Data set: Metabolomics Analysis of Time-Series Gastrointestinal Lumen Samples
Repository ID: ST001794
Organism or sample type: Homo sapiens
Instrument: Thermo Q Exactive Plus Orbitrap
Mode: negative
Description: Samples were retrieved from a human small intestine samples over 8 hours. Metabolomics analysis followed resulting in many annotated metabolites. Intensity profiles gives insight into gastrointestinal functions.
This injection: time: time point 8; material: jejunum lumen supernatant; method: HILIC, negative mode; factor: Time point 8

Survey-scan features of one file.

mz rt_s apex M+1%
133.013 184 1.7e5 -
207.050 184 4.1e5 8
171.830 184 2.0e5 -
187.060 185 2.0e5 8
65.013 185 2.8e5 -
89.023 185 4.0e5 -
116.927 186 3.8e5 -
144.922 186 7.1e5 -
229.047 186 2.4e5 9
133.013 186 1.5e5 -
239.076 187 3.9e5 11
236.092 187 1.1e5 18
207.086 188 4.4e5 -
253.092 188 3.6e5 11
169.049 188 2.2e5 -
243.063 188 2.0e5 -
196.060 188 1.1e5 -
241.047 188 9.2e4 -
144.065 188 3.9e5 -
251.076 188 2.8e5 10
181.060 188 2.6e5 -
170.044 188 9.1e4 -
61.987 189 5.1e5 -
89.023 190 4.8e5 -
188.091 190 1.3e5 9
133.013 190 1.2e5 -
156.029 190 1.1e5 -
89.023 192 3.7e5 -
160.934 193 1.7e5 -
257.042 193 1.3e5 -
61.987 193 4.9e5 -
103.038 193 4.4e5 -
89.023 194 4.1e5 -
201.076 194 1.2e5 12
241.118 194 9.8e4 16
75.007 195 2.9e5 -
230.996 195 1.7e5 9
167.033 195 1.5e5 10
132.866 196 3.9e5 -
117.018 196 1.5e5 -
183.065 196 2.3e5 10
471.241 196 8.9e4 28
116.919 197 1.5e5 -
133.013 198 1.1e5 -
177.039 198 6.8e5 8
223.045 198 2.0e5 -
264.087 198 1.5e5 -
147.028 198 1.4e5 -
112.984 199 3.9e5 -
263.043 199 1.8e5 -
103.038 199 4.0e5 -
273.072 199 2.3e5 12
89.023 200 4.0e5 -
152.034 200 3.1e5 -
227.066 200 2.3e5 17
133.013 200 1.2e5 -
233.066 200 1.8e5 -
132.866 202 3.7e5 -
153.040 202 2.5e5 -
240.138 202 1.7e5 -
165.040 202 5.8e5 7
61.987 202 4.1e5 -
133.013 202 1.2e5 -
189.075 202 9.1e4 14
152.034 203 6.5e5 8
89.023 203 4.2e5 -
112.984 203 4.0e5 -
133.013 204 1.1e5 -
152.034 204 6.7e5 -
144.922 204 6.5e5 -
145.013 204 2.8e5 -
116.927 205 3.2e5 -
61.987 205 3.7e5 -
101.932 206 2.5e5 -
215.055 206 1.4e5 10
159.028 206 9.6e4 -
99.044 207 1.2e5 -
143.033 207 4.2e5 -
65.013 207 2.5e5 -
144.922 208 6.3e5 -
130.021 208 3.3e5 18
116.927 208 3.3e5 -
170.044 208 1.2e5 -
89.023 208 4.2e5 -
173.080 208 1.4e5 11
86.031 209 1.4e5 -
132.866 209 3.6e5 -
116.927 209 3.2e5 -
228.943 209 1.1e5 -
144.922 209 6.7e5 -
61.987 209 3.7e5 -
111.007 209 1.6e5 -
188.091 209 1.3e5 -
211.060 211 1.3e5 -
112.984 211 3.8e5 -
173.044 211 6.2e5 -
141.018 211 1.2e5 -
89.023 212 3.3e5 -
299.053 212 4.4e5 11
310.085 212 2.2e5 -
253.001 212 1.3e5 -
103.038 212 2.8e5 -
324.100 213 2.2e5 -
313.069 213 5.0e5 12
61.987 213 3.8e5 -
134.893 213 1.4e5 -
98.938 213 1.2e5 -
112.984 214 4.0e5 -
101.932 214 3.1e5 -
315.065 214 1.5e5 13
116.919 214 1.2e5 -
254.079 214 1.2e5 -
61.987 215 4.2e5 -
133.013 215 1.1e5 -
61.987 216 4.7e5 -
515.303 216 1.6e5 -
84.007 216 2.1e5 -
184.984 217 1.3e5 -
133.013 217 1.2e5 -
144.922 217 6.9e5 -
61.987 217 4.6e5 -
287.070 217 1.6e5 13
236.092 217 1.2e5 14
155.033 217 1.2e5 -
243.134 217 1.7e5 13
98.938 217 1.4e5 -
61.987 218 4.5e5 -
116.927 218 3.9e5 -
101.932 218 3.3e5 -
134.893 218 2.0e5 -
112.984 219 4.4e5 -
132.866 219 3.9e5 -
173.080 219 2.4e5 10
311.076 219 2.3e5 16
138.018 219 1.3e5 -
133.013 219 1.1e5 -
197.067 219 1.0e5 -
89.023 219 4.1e5 -
112.984 219 4.0e5 -
116.927 220 3.7e5 -
347.053 220 2.0e5 -
183.065 220 1.4e5 10
239.055 221 9.4e4 -
89.023 221 4.1e5 -
133.013 221 1.2e5 -
89.023 221 3.7e5 -
61.987 222 4.1e5 -
132.866 222 3.0e5 -
159.065 223 1.4e5 9
112.984 224 3.9e5 -
197.044 224 2.9e5 -
207.086 224 1.8e5 10
189.018 224 9.2e4 -
61.987 226 4.0e5 -
115.038 226 1.3e5 -
144.922 226 7.0e5 -
137.034 226 3.7e5 -
134.893 226 1.6e5 -
65.013 227 2.5e5 -
144.922 228 6.6e5 -
134.893 228 1.5e5 -
447.293 229 6.7e5 -
89.023 229 4.1e5 -
112.984 229 3.7e5 -
129.018 229 1.7e5 -
482.266 229 1.2e5 32
244.082 229 1.0e5 13
89.023 230 4.6e5 -
101.932 230 2.7e5 -
134.893 230 1.3e5 -
156.065 230 1.5e5 -
448.296 230 1.1e5 -
65.013 231 2.4e5 -
258.069 232 9.0e4 -
112.984 232 3.6e5 -
89.023 232 4.3e5 -
245.066 232 2.0e5 -
129.018 232 1.5e5 -
134.893 232 1.5e5 -
140.009 233 1.4e5 -
112.984 233 3.8e5 -
89.023 233 3.7e5 -
129.018 234 1.5e5 -
133.013 234 1.0e5 -
61.987 234 3.8e5 -
103.038 234 1.7e5 -
101.932 234 2.9e5 -
269.066 234 9.0e4 17
132.866 234 2.8e5 -
134.893 235 1.7e5 -
133.013 235 1.2e5 -
98.938 235 1.3e5 -
133.013 235 1.2e5 -
236.055 236 2.8e5 14
144.922 237 6.9e5 -
112.984 237 3.9e5 -
89.023 237 4.2e5 -
140.009 238 2.6e5 -
101.932 238 2.9e5 -
103.038 238 1.6e5 -
168.029 238 2.1e5 8
112.984 240 4.3e5 -
116.927 240 3.6e5 -
134.893 240 1.8e5 -
116.919 240 1.8e5 -
198.076 240 8.9e4 -
61.987 240 3.9e5 -
421.162 240 1.5e5 -
253.071 240 1.4e5 13
89.023 240 4.4e5 -
61.987 241 3.7e5 -
431.191 241 2.4e5 24
117.018 241 4.2e5 -
153.018 242 1.7e5 -
89.023 242 4.0e5 -
122.023 243 6.0e5 -
133.013 243 1.3e5 -
112.984 243 4.6e5 -
61.987 243 3.8e5 -
84.007 243 1.5e5 -
176.037 244 9.6e4 -
220.060 244 1.5e5 -
311.168 244 2.0e5 19
134.893 244 1.8e5 -
213.016 244 1.1e5 -
112.984 244 4.7e5 -
177.039 244 1.6e5 -
239.055 244 1.2e5 -
112.984 245 4.4e5 -
118.021 245 3.6e5 -
98.938 245 1.3e5 -
89.023 246 4.2e5 -
103.038 246 1.2e5 5
119.022 246 9.1e4 -
101.932 246 3.3e5 -
99.007 246 2.9e5 -
155.033 246 2.1e5 9
134.893 246 1.6e5 -
73.028 247 5.5e5 -
112.984 247 4.6e5 -
61.987 247 3.7e5 -
216.943 247 1.5e5 -
174.976 247 1.2e5 -
144.922 247 7.0e5 -
99.007 247 3.2e5 6
132.866 247 2.9e5 -
274.059 247 1.6e5 12
257.027 247 1.3e5 -
98.938 247 1.3e5 -
101.932 248 3.1e5 -
133.013 248 1.3e5 -
112.984 248 4.5e5 -
255.027 249 1.3e5 -
133.013 249 1.2e5 -
61.987 249 3.6e5 -
116.927 249 3.5e5 -
134.893 249 1.9e5 -
103.038 249 1.3e5 -
197.030 249 9.1e4 -
303.017 249 3.2e5 -
169.049 249 2.5e5 10
265.056 249 1.7e5 -
89.023 250 5.2e5 -
61.987 250 3.8e5 -
101.932 250 2.6e5 -
309.082 251 1.2e5 -
163.060 251 9.6e4 -
61.987 252 4.0e5 -
116.919 252 1.5e5 8
73.028 252 1.2e5 -
103.038 252 1.2e5 -
112.984 253 4.3e5 -
133.013 254 1.3e5 -
112.984 254 4.1e5 4
255.113 254 1.6e5 19
112.984 254 4.5e5 -
152.034 255 1.4e5 10
96.958 255 9.8e4 -
132.866 255 2.9e5 -
112.984 256 4.4e5 -
144.922 256 6.0e5 -
116.927 257 3.6e5 -
132.866 257 3.2e5 -
112.984 257 4.3e5 -
185.044 257 9.6e4 -
191.055 257 2.6e5 10
112.984 258 4.1e5 -
144.922 258 5.7e5 -
117.018 258 4.2e5 -
113.023 260 2.3e5 -
61.987 260 4.8e5 -
112.984 260 4.2e5 -
65.013 260 2.3e5 -
131.033 260 1.9e5 7
71.012 260 1.9e5 -
187.018 260 1.0e5 -
144.922 261 5.4e5 -
185.021 261 3.1e5 -
149.044 261 2.6e5 6
177.039 261 1.2e5 -
201.076 261 1.0e5 -
112.984 261 4.3e5 -
213.016 262 9.1e4 -
144.922 262 5.6e5 -
116.927 262 3.4e5 -
195.809 262 1.3e5 -
144.922 263 5.3e5 -
132.866 263 3.7e5 -
61.987 263 4.9e5 -
75.007 263 1.3e5 -
112.984 264 4.2e5 -
197.044 264 2.0e5 -
142.049 264 1.7e5 8
143.033 264 9.7e4 -
197.030 264 1.4e5 9
112.984 264 4.0e5 -
181.049 265 1.3e5 -
115.019 265 2.7e5 -
243.076 265 2.3e5 18
238.076 265 1.5e5 -
61.987 266 4.7e5 -
140.985 266 1.6e5 -
243.050 266 1.2e5 -
255.821 266 9.1e4 -
210.087 266 2.1e5 11
257.818 266 9.3e4 -
132.866 266 4.2e5 -
112.984 266 4.0e5 -
133.013 266 1.1e5 -
469.079 266 9.3e4 -
144.922 267 5.0e5 -
115.019 268 3.4e5 -
132.866 268 4.5e5 -
115.019 268 3.4e5 -
224.067 268 2.2e5 -
134.893 268 1.8e5 -
197.807 268 1.7e5 -
477.102 268 9.5e4 26
113.023 268 1.0e5 -
116.927 269 2.9e5 -
206.045 269 2.2e5 -
180.027 269 8.8e4 -
115.019 269 3.6e5 -
381.985 269 2.8e5 19
196.048 269 2.2e5 5
80.915 269 2.1e5 -
112.984 270 3.9e5 -
258.047 270 2.1e5 -
294.976 270 1.2e5 7
644.365 270 1.1e5 30
78.917 270 3.8e5 -
305.050 270 1.6e5 14
178.814 270 2.7e5 -
176.816 270 1.6e5 -
180.811 270 1.2e5 -
84.007 270 1.2e5 -
213.783 270 9.5e4 -
257.733 271 1.6e5 -
259.730 271 1.5e5 -
241.757 271 1.2e5 -
116.927 271 2.3e5 -
75.007 271 2.0e5 -
285.707 271 1.4e5 -
333.652 272 1.0e5 -
528.231 272 3.7e5 32
301.682 273 4.4e5 -
305.678 273 2.9e5 -
384.976 273 1.6e5 16
233.931 273 1.2e5 -
330.884 273 9.2e4 -
180.841 274 7.0e5 -
182.823 274 6.2e5 -
162.839 274 5.0e5 -
205.900 274 5.0e5 -
296.686 274 3.2e5 4
184.821 274 3.1e5 -
180.826 274 3.0e5 -
203.902 274 2.5e5 -
207.897 274 2.5e5 -
265.851 274 2.3e5 11
331.654 274 2.0e5 -
386.974 274 1.9e5 -
389.667 274 1.5e5 6
299.684 274 1.5e5 -
179.866 274 1.5e5 -
327.094 274 1.4e5 17
393.000 274 1.3e5 -
332.882 274 1.1e5 -
457.865 274 9.7e4 -
158.843 274 5.5e5 -
177.868 274 2.5e5 -
126.921 274 1.7e5 -
377.601 274 1.6e5 -
175.870 274 1.3e5 -
243.764 274 1.3e5 -
292.690 274 1.0e5 29
375.603 275 2.5e5 -
124.923 275 1.4e5 -
303.680 275 5.3e5 -
220.766 275 4.1e5 -
